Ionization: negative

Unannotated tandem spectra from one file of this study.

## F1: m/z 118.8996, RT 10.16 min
(118.900 : 100);(118.926 : 27)

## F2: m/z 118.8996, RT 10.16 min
(118.900 : 100);(118.926 : 32)

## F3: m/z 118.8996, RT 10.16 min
(118.900 : 100);(118.926 : 43)

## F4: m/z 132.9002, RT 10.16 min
(132.900 : 100)

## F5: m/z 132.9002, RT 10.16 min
(115.921 : 37);(132.900 : 100)

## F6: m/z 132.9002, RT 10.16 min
(115.921 : 33);(132.900 : 100)

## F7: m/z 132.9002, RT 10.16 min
(115.921 : 36);(132.900 : 100)

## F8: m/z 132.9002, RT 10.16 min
(115.921 : 30);(132.900 : 100)

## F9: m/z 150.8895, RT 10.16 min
(148.895 : 4);(150.889 : 100)

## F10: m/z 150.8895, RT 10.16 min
(118.900 : 100);(150.890 : 25)

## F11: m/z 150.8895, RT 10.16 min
(118.900 : 100);(150.889 : 24)

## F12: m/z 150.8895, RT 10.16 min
(118.900 : 100);(150.890 : 24)

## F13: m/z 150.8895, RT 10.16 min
(118.900 : 100);(150.889 : 25)

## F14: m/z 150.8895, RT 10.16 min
(118.900 : 100);(150.890 : 27)

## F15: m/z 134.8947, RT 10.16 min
(132.900 : 5);(134.895 : 100)

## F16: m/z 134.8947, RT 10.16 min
(99.926 : 1);(134.895 : 100)

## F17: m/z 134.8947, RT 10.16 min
(99.926 : 2);(134.895 : 100)

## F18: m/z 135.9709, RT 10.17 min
(80.965 : 19);(135.971 : 100)

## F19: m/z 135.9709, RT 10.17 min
(80.965 : 18);(135.971 : 100)

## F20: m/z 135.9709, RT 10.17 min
(80.965 : 18);(135.971 : 100)

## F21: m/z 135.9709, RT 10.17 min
(135.895 : 36);(135.971 : 100)

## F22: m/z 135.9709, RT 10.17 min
(80.965 : 17);(135.971 : 100)

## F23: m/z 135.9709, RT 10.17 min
(80.965 : 18);(135.971 : 100)

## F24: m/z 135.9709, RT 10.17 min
(80.965 : 17);(135.971 : 100)

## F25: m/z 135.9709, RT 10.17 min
(135.895 : 30);(135.971 : 100)

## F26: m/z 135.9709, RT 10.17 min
(135.895 : 33);(135.971 : 100)

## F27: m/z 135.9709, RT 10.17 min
(80.965 : 17);(135.971 : 100)

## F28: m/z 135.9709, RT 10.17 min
(80.965 : 18);(135.971 : 100)

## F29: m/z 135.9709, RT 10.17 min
(80.965 : 18);(135.971 : 100)

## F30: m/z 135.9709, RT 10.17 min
(80.965 : 16);(135.971 : 100)

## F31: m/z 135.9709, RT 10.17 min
(80.965 : 18);(135.971 : 100)

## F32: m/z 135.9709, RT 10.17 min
(80.965 : 19);(135.971 : 100)

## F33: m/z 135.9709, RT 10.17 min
(80.965 : 18);(135.971 : 100)

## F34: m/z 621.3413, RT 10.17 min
(621.341 : 100)

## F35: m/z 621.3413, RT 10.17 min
(152.996 : 17);(255.233 : 33);(621.342 : 100)

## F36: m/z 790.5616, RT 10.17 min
(754.584 : 27);(790.560 : 100)

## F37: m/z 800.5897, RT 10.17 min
(800.590 : 100)

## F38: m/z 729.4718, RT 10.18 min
(729.471 : 100)

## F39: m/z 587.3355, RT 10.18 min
(78.959 : 100);(152.996 : 74);(171.103 : 74)

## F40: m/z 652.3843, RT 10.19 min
(616.406 : 46);(652.382 : 100)
